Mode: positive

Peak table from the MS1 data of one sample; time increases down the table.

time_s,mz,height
824,434.382,6.1e0
825,143.960,6.9e1
825,618.575,1.2e1
826,108.017,9.1e0
827,100.508,6.7e1
827,114.013,1.7e1
827,137.978,9.0e0
827,102.031,6.8e0
828,518.421,6.1e0
828,100.011,1.9e1
829,144.983,2.0e1
829,526.479,1.2e1
829,110.519,9.3e0
830,284.909,2.9e1
830,440.410,1.2e1
830,586.509,5.1e0
831,143.962,7.4e1
831,110.019,5.9e1
831,101.070,4.4e1
831,183.972,2.4e1
831,509.426,6.1e0
831,119.010,5.1e0
832,142.992,2.3e1
832,100.022,1.2e1
832,355.307,7.5e0
832,109.519,7.0e0
833,158.959,4.2e1
833,282.909,1.6e1
833,124.958,7.1e0
833,139.985,6.8e1
833,113.015,5.3e1
833,112.518,5.0e1
834,110.524,9.6e0
834,579.554,8.1e0
835,564.548,1.9e1
835,356.311,8.9e0
835,172.970,5.2e0
835,102.031,8.1e0
836,634.599,1.6e1
836,618.562,1.1e1
